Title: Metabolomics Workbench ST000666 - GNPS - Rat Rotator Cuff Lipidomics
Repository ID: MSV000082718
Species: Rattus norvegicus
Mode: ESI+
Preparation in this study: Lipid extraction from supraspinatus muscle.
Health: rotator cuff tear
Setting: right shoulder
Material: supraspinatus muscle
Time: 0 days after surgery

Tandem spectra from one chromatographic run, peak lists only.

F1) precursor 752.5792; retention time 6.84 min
m/z:
184.0738 388.2931 389.2969 577.5178 611.5375 718.5704
rel. int.:
15 3 2 65 100 88

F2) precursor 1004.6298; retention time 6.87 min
m/z:
184.0735 810.6020 835.6035 860.6097 1004.6278
rel. int.:
18 100 56 40 20

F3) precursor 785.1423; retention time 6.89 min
m/z:
184.0727 385.2715 651.5314 774.5994
rel. int.:
26 3 43 100

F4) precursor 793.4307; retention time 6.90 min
m/z:
341.3050 650.4757 651.5334 652.5358 789.6086
rel. int.:
2 3 41 100 3

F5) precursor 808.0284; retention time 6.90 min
m/z:
184.0727 651.5324 652.5367 793.5580
rel. int.:
5 12 100 5

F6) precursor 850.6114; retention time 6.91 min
m/z:
184.0725 185.0747 651.5342 673.5167 771.4938 792.5535 813.6183 814.5380 814.6196 850.6134
rel. int.:
12 3 14 5 3 12 9 17 100 29

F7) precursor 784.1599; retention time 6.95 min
m/z:
184.0732 203.1793 267.2685 330.2795 341.3051 395.3152 627.5337
rel. int.:
6 3 2 4 35 5 100

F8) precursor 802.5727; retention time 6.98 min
m/z:
184.0731 387.2903 603.5342 653.5505 744.5744 794.5843
rel. int.:
7 2 20 100 30 9

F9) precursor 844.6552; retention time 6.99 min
m/z:
184.0734 786.6004 836.6177 844.6545
rel. int.:
16 100 17 18

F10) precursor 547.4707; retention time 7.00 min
m/z:
250.2574 251.2572 262.2254 262.2528 263.2564 264.2658 280.2627 305.1376 516.5124 528.5048 528.5344 529.5193 547.4703
rel. int.:
8 3 3 100 17 12 14 9 3 3 3 7 84

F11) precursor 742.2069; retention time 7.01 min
m/z:
269.2271 280.3006 285.2440 293.2853 337.2711 361.2731 378.2767 484.2863 546.5276 547.4746 582.5051 597.5235 738.5416
rel. int.:
2 4 6 3 5 40 23 2 7 13 4 12 100

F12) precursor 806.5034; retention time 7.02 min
m/z:
184.0725 387.2889 388.2921 603.5337 651.5314 665.5482 763.4581 765.5573
rel. int.:
14 2 3 30 8 100 2 7

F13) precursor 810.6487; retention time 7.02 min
m/z:
86.0976 184.0730 524.3704 665.5511 806.5725 808.0375
rel. int.:
2 100 4 11 13 13

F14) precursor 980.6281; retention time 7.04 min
m/z:
184.0724 786.5988 810.5999 826.6204 862.6328 868.6537 980.6288
rel. int.:
16 100 71 4 11 8 33

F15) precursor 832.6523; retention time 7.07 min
m/z:
184.0729 341.3058 627.5339 641.5500 649.5152 773.5067 774.5996 782.5696 789.4728
rel. int.:
30 5 44 7 20 22 97 100 3

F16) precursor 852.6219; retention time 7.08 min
m/z:
184.0730 627.5364 649.5157 653.5497 773.5088 774.5983 782.5715 794.5822 832.5830 852.6223
rel. int.:
10 4 14 27 15 46 9 51 100 74

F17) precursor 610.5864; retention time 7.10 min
m/z:
59.0639 252.2683 264.2693 282.2792 516.5100 534.5228 552.5337 610.5867
rel. int.:
31 7 65 10 3 21 2 100

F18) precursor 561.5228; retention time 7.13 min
m/z:
95.0859 135.1179 137.0949 147.1150 261.2593 264.2680 279.2667 287.2736 305.2805 307.3004 516.5121 543.5126 559.7462 561.5211
rel. int.:
2 3 2 4 2 58 11 2 4 2 31 3 3 100

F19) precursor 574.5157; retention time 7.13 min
m/z:
264.2691 279.2704 287.2720 305.2814 516.5132 543.5117 561.5204 574.5131
rel. int.:
32 9 3 7 24 2 99 100

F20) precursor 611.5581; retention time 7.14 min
m/z:
59.0637 60.0658 264.2709 309.2430 311.2596 313.2700 337.2745 339.2886 516.5155 561.5214 573.4859 574.5157 591.4989 608.5260
rel. int.:
52 4 5 5 46 6 58 9 6 25 100 58 20 60

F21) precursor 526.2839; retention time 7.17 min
m/z:
294.3152 327.2079 354.2845 385.2730 392.2910 508.2797
rel. int.:
21 2 3 22 33 100

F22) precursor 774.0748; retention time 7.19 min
m/z:
184.0739 185.0760 510.3608 762.6016
rel. int.:
100 2 2 74

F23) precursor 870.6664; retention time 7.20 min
m/z:
184.0732 185.0766 367.1950 798.5476 812.6143 813.6219 814.5087 814.6216 870.6661
rel. int.:
24 2 3 7 96 6 22 100 25

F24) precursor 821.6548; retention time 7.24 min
m/z:
184.0734 185.0764 680.5664 762.5990 763.6025 785.5929 785.6486
rel. int.:
21 3 3 10 100 6 3

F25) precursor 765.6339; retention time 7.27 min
m/z:
184.0736 185.0763 186.0777 763.1901 763.6041
rel. int.:
89 25 12 2 100

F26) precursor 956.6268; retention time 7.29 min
m/z:
184.0734 628.5330 752.5250 762.5986 793.6505 811.5871 811.6658 956.6270
rel. int.:
48 3 3 100 2 7 61 31

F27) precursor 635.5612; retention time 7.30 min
m/z:
307.3006 335.2576 336.2617 337.2734 338.2760 339.2887 340.2904 484.2766 579.5324 599.5029 600.5051 611.5379 617.5065 618.5145
rel. int.:
5 5 6 37 39 8 9 2 100 3 81 34 3 63

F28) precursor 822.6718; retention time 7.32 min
m/z:
184.0729 185.0753 626.5837 637.5540 665.5494 681.5760 763.6121 764.6016 789.6178 806.5683 806.6439
rel. int.:
46 3 6 4 4 4 3 26 56 100 14

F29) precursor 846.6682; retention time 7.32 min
m/z:
184.0731 788.6146 822.6323 826.6141 846.6672
rel. int.:
10 100 4 7 27

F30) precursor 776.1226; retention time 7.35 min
m/z:
184.0736 299.2582 307.3013 313.2735 378.2753 385.2726 392.2939 510.3033 549.5186 561.4789 635.5415 690.4751 690.5429
rel. int.:
8 29 2 29 15 6 20 7 11 5 2 2 100

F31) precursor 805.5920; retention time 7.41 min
m/z:
184.0722 606.5550 655.5641 747.5740 796.5864
rel. int.:
5 6 100 5 57

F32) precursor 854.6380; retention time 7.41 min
m/z:
184.0713 388.2939 605.5449 606.5506 622.4858 655.5652 664.5737 746.4763 747.5721 796.5841 805.5861 854.6363
rel. int.:
4 3 2 13 2 58 4 5 8 50 100 52

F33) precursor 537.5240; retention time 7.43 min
m/z:
57.0718 71.0869 195.0374 217.0172 237.0842 264.2689 411.0485 530.5286 537.5234
rel. int.:
2 2 15 46 11 100 5 64 84

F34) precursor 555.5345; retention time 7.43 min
m/z:
252.2701 253.2736 264.2696 265.2725 282.2793 283.2844 313.2745 531.5329 537.5251 549.4894 549.5458 555.5406
rel. int.:
4 5 50 53 6 6 17 10 19 18 100 3

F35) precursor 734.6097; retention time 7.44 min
m/z:
184.0729 313.2743 387.2889 389.3063 537.5236 549.4913 555.5320 584.5318 588.5333 593.5507 663.4958 663.6292 717.5469
rel. int.:
27 24 2 6 36 8 37 2 100 6 58 2 3

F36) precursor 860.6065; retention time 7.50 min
m/z:
184.0729 632.5709 677.5483 679.5681 762.5997 773.6535 800.5348 801.5430 802.6309 820.6118 860.6130
rel. int.:
7 4 8 11 37 15 3 10 10 63 100

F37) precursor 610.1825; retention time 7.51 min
m/z:
221.0831 239.0953 266.9982 281.0497 285.0085 299.0602 313.2737 337.2732 355.0697 371.1000 400.9821 415.0377 575.5012 610.1824
rel. int.:
8 3 6 8 3 4 30 5 50 2 4 4 10 100

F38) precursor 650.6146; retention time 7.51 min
m/z:
59.0630 203.1792 239.2385 257.2475 269.2269 287.2371 313.2743 361.2741 599.5035 610.1882 617.5146 634.5363 650.6164
rel. int.:
4 6 2 3 11 12 100 17 16 2 26 41 12

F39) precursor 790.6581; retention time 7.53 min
m/z:
184.0727 185.0757 186.0762 385.2723 406.3064 631.5645 649.5191 689.5102 742.5692 772.5894 788.1187
rel. int.:
62 13 6 9 6 100 4 4 9 78 3

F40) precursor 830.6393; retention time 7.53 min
m/z:
184.0728 625.5130 628.6036 631.5635 667.5687 749.5084 772.5904 790.6271 808.5831 830.6445
rel. int.:
13 7 5 6 4 6 6 46 100 50

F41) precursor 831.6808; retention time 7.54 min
m/z:
184.0723 238.9994 625.5172 628.6006 631.5677 647.5013 667.5671 749.5082 771.4939 772.5885 773.5802 790.6328 808.5807 831.6786
rel. int.:
28 3 6 3 10 4 3 4 5 6 3 34 87 100

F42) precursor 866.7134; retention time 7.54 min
m/z:
184.0723 238.9984 631.5724 648.4950 772.5861 790.6340 808.5877 830.5561 830.5867 830.6461 831.4814 831.5115 831.5741 831.6682
rel. int.:
22 3 4 3 6 13 37 8 5 40 3 4 22 100

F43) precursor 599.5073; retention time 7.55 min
m/z:
245.2247 263.2538 313.2744 337.2727 575.5028 593.5123 599.5124
rel. int.:
2 2 32 15 100 22 39

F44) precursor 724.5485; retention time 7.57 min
m/z:
59.0630 495.2641 496.2679 551.3268 552.3307 607.3911 608.3932 663.4526 664.4565 721.5065
rel. int.:
2 6 11 6 16 5 25 10 100 43

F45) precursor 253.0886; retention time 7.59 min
m/z:
59.0640 88.9381 116.9685 134.9784 152.9892 195.0361 253.0891
rel. int.:
44 2 40 2 2 100 6

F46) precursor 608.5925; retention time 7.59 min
m/z:
195.0352 253.0922 263.2363 337.2739 383.1398 384.1465 439.2015 440.2062 495.2639 496.2663 551.3267 552.3293
rel. int.:
9 2 2 100 3 3 6 11 10 41 3 31

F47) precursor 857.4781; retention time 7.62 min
m/z:
116.9685 195.0364 663.4493 746.6031 764.6042 857.4821
rel. int.:
1 58 1 5 12 100

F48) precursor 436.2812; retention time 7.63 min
m/z:
149.0946 163.1104 165.0904 175.1128 177.0896 191.1080 205.1224 219.1361 339.2888 411.3635 428.0175 429.3726 436.2795
rel. int.:
2 3 15 2 3 4 3 2 29 3 2 100 3

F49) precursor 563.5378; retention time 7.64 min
m/z:
252.2679 264.2680 265.2698 278.2864 282.2772 292.2961 296.2950 298.3142 307.3019 339.2878 429.3712 436.2785 532.5493 544.5464
rel. int.:
10 100 18 9 20 8 3 3 10 17 58 5 3 10

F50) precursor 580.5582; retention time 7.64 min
m/z:
252.2680 264.2682 265.2706 278.2841 282.2798 292.2979 307.2986 429.3741 532.5460 544.5414 562.5554 563.5047 563.5466 580.5523
rel. int.:
3 53 8 5 7 3 4 9 3 7 100 22 31 21

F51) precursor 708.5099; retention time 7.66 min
m/z:
269.2279 287.2387 313.2735 339.2895 361.2743 495.2643 567.5558 607.3946 625.5134 641.5116 643.5287 660.5580 663.4499 708.5069
rel. int.:
2 3 5 14 2 2 2 4 7 100 9 17 6 12

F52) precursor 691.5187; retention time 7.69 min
m/z:
295.2416 313.2514 339.2907 365.3053 379.2866 387.2907 602.5309 642.5127 651.5385 669.5433 677.5591 686.4489 686.5704 691.5286
rel. int.:
7 10 61 5 5 41 5 41 41 75 32 19 100 78

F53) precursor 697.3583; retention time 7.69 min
m/z:
339.2907 379.2819 387.2915 577.4927 600.4794 642.5135 651.5299 669.5456 677.5641 677.5968 686.4399 686.5701 691.5258 697.3633
rel. int.:
32 6 18 7 6 33 29 58 20 7 17 62 100 26

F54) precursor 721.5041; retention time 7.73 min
m/z:
59.0638 264.2685 580.5406 589.5543 602.5818 603.5249 620.5941 628.6002 638.5536 638.5797 638.6071 646.5469 646.6070 721.5037
rel. int.:
8 7 3 4 4 11 11 5 4 3 3 11 10 100

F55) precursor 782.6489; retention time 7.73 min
m/z:
184.0726 252.2683 264.2677 390.3065 590.5858 602.5842 603.5250 604.6023 620.5959 641.5845 646.5457 646.6096 721.5055 780.0925
rel. int.:
72 3 26 4 7 54 5 8 23 100 5 5 72 4

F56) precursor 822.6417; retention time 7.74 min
m/z:
184.0734 681.5800 795.6729 809.6495 813.6837 822.6396
rel. int.:
100 3 6 2 69 63

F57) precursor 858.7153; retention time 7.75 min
m/z:
184.0737 195.0360 264.2688 628.5997 646.6078 681.5717 685.6097 767.5522 768.5460 808.6664 813.6774 822.6387 826.6253 858.7095
rel. int.:
7 4 7 12 20 5 6 6 4 32 36 100 94 64

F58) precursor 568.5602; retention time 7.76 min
m/z:
195.0350 237.0816 284.2967 431.1146 431.3826 550.5387 568.5653
rel. int.:
86 100 4 9 9 4 15

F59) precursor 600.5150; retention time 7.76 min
m/z:
195.0347 237.0825 266.2831 284.2923 302.3014 327.2498 355.2799 383.3046 431.1127 431.3396 439.3760 523.4628 550.5607 568.5657
rel. int.:
63 100 4 11 4 12 19 10 12 3 4 13 11 33

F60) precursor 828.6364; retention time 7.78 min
m/z:
184.0725 197.0796 626.5826 629.6086 648.6212 750.5739 768.5176 793.6097 809.5794 809.6512 810.6678 828.6470
rel. int.:
6 2 30 3 3 42 7 3 5 100 8 52

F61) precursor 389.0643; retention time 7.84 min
m/z:
116.9684 195.0358 371.0539 389.0651
rel. int.:
13 100 16 4

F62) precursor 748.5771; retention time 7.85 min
m/z:
184.0727 364.2620 385.2726 551.5027 591.4954 607.5651
rel. int.:
17 2 6 4 100 29

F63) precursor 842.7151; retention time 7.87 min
m/z:
59.0634 184.0728 264.2688 282.2784 586.5927 588.6067 604.6017 622.6129 766.6548 784.5806 784.6637 840.0503 842.7157
rel. int.:
2 4 8 1 4 1 16 2 34 12 11 1 100

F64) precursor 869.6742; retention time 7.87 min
m/z:
59.0633 264.2691 604.6014 613.6094 630.6161 631.6213 766.6549 784.5820 784.6630 793.6729 811.6047 811.6785 842.6456 842.7157
rel. int.:
5 5 9 3 3 12 21 5 5 33 10 9 8 100

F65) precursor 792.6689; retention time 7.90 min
m/z:
184.0734 185.0760 264.2695 612.6063 630.6188 651.5313 790.5607 790.6724 792.6679
rel. int.:
25 3 7 4 1 17 3 72 100

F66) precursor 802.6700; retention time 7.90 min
m/z:
184.0732 185.0758 264.2685 612.6049 614.6226 622.6131 630.6163 640.6224 651.5316 790.6275 790.6768 792.5588 792.6673 802.6813
rel. int.:
27 3 12 5 2 15 3 27 22 20 19 20 93 100

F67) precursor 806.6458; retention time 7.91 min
m/z:
184.0735 387.2876 622.6134 623.4989 640.6218 651.5416 747.4921 790.6355 790.6786 792.5656 792.6657 802.5962 802.6827 806.6394
rel. int.:
18 2 7 2 9 2 2 2 3 3 19 5 28 100

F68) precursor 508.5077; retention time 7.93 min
m/z:
159.1172 163.1090 165.0901 191.1032 195.0366 201.1290 205.1219 237.0825 270.2834 303.2347 329.0054 371.0504 429.3723 508.5084
rel. int.:
5 4 29 7 95 4 5 53 7 4 5 10 100 80

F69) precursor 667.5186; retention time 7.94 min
m/z:
240.2661 293.2307 311.2346 313.2723 339.2898 385.2723 387.2877 577.5157 609.5187 627.5309 627.6080 643.5220 644.5291 667.5239
rel. int.:
3 3 5 11 15 3 34 33 3 44 3 2 100 46

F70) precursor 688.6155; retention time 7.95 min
m/z:
297.2560 315.2671 339.2885 341.3036 342.3084 343.3098 387.2873 389.3039 577.5196 627.5337 644.5272 653.5479 667.5269 671.5571
rel. int.:
9 19 91 11 19 11 14 52 15 16 44 46 42 100

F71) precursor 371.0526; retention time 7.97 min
m/z:
116.9687 195.0355 265.2522 268.9490 310.9957 329.0070 339.2903 371.0549
rel. int.:
5 36 2 3 4 7 100 34

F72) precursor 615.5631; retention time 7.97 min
m/z:
264.2693 282.2791 313.2735 314.2780 315.2809 337.2733 339.2896 340.2932 341.2955 558.5625 576.5710 580.5310 594.5804 615.5634
rel. int.:
65 10 9 14 15 9 20 12 16 9 100 53 15 30

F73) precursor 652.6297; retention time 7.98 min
m/z:
263.2375 264.2687 353.2679 355.2842 379.2844 381.3012 547.4717 575.5031 616.6017 617.5114 633.4867 634.4863 634.6141 652.6350
rel. int.:
9 13 5 99 100 5 5 64 11 45 10 12 47 15

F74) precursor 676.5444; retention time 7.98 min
m/z:
239.2395 263.2388 264.2699 353.2694 355.2850 379.2846 381.2982 575.5004 616.6014 617.5131 634.6180 652.5500 652.6334 676.5435
rel. int.:
4 4 3 3 62 65 3 51 5 9 13 100 7 16

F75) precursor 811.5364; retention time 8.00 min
m/z:
184.0736 217.0178 262.2534 263.2563 613.6124 617.5117 628.5980 630.6195 631.6204 649.6331 752.5897 783.6762 793.6750 801.6861
rel. int.:
100 4 7 4 4 10 4 4 21 4 8 5 58 98

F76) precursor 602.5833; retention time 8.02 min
m/z:
250.2542 252.2668 262.2522 264.2683 280.2654 282.2773 314.2763 315.2809 328.2911 329.2942 387.2890 567.5276 584.5808 602.5868
rel. int.:
3 2 23 26 6 3 3 3 3 2 100 10 6 84

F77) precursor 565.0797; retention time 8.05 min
m/z:
195.0350 329.0064 371.0529 550.6284 565.0818
rel. int.:
10 5 46 100 3

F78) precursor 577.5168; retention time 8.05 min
m/z:
195.0355 268.9479 310.9969 329.0069 353.0468 371.0532 550.6273 565.0811 577.5170
rel. int.:
12 2 2 6 1 43 57 3 100

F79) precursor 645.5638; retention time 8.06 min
m/z:
269.2268 287.2365 341.3047 361.2726 627.5345 643.5272
rel. int.:
4 10 13 3 3 100

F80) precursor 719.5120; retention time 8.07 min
m/z:
59.0626 319.1938 355.0699 359.0270 380.2871 381.3005 382.3004 429.0861 602.5163 645.5379 659.4909 679.5681 684.2009 719.5107
rel. int.:
12 16 12 17 9 7 7 31 14 13 40 49 100 57

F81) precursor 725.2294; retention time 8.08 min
m/z:
319.1953 337.2036 339.2187 359.0291 375.2222 429.0923 602.5258 645.5305 659.4950 679.5718 683.5261 684.2038 719.5176 719.5701
rel. int.:
37 22 9 17 16 23 10 17 68 43 10 92 100 84

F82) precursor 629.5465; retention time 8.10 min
m/z:
252.2707 262.2530 263.2560 264.2686 265.2706 280.2630 282.2793 341.3055 387.2883 605.5334 610.5914 611.5358 611.5914 629.5510
rel. int.:
2 19 3 20 5 3 3 3 2 17 6 2 3 100

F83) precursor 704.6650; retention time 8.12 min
m/z:
59.0632 295.2458 313.2593 341.3051 367.3209 387.2894 392.2882 628.6027 653.5487 671.5600 678.5676 683.5245 688.5889 704.6650
rel. int.:
14 2 9 22 5 15 2 3 20 35 3 8 57 100

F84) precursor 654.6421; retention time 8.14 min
m/z:
262.2551 264.2756 299.2621 313.2740 327.2877 337.2731 555.5195 565.5208 600.5522 629.5599 629.5983 636.6323 647.5580 654.6394
rel. int.:
8 6 6 11 12 19 8 34 12 36 24 13 100 22

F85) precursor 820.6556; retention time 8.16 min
m/z:
184.0728 264.2675 597.4825 600.6056 618.6182 636.6229 721.4788 732.5839 762.6021 780.5671 780.6688 798.5612 798.6569 820.6633
rel. int.:
4 8 2 4 12 2 2 4 7 18 40 10 23 100

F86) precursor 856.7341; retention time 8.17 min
m/z:
184.0731 600.6101 618.6204 762.6039 780.5582 780.6685 796.5509 798.5547 798.6280 798.6747 820.5248 820.6605
rel. int.:
5 2 5 4 4 16 6 2 3 9 3 100

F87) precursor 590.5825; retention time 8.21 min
m/z:
59.0623 238.2644 250.2510 252.2637 264.2386 264.2708 264.2914 282.2781 340.3581 560.5738 572.5770 590.5812
rel. int.:
1 12 15 16 1 68 4 8 2 4 13 100

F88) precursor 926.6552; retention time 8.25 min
m/z:
184.0734 448.3455 466.3531 508.3675 808.5831 834.6719 837.6829 838.6868 851.6768 866.6511 868.6780 926.6606
rel. int.:
4 9 2 19 14 4 5 3 78 100 11 93

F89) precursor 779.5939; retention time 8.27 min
m/z:
183.0643 184.0729 385.2718 387.2914 392.2906 407.3217 617.5471 635.5377 635.6003 655.6260 704.5780 776.5567 776.6474 779.5955
rel. int.:
4 10 10 2 5 3 3 3 3 2 8 25 100 64

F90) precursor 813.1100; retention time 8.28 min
m/z:
264.2686 282.2785 602.6211 614.6227 616.6371 632.6329 650.6429 779.5970 794.6849
rel. int.:
22 2 2 14 2 48 7 2 100

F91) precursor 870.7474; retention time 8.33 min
m/z:
59.0641 184.0746 264.2687 614.6218 632.6321 650.6420 794.6844 812.6950 817.7036 841.7127 867.9939 870.7462
rel. int.:
2 1 3 2 10 2 25 7 1 5 1 100
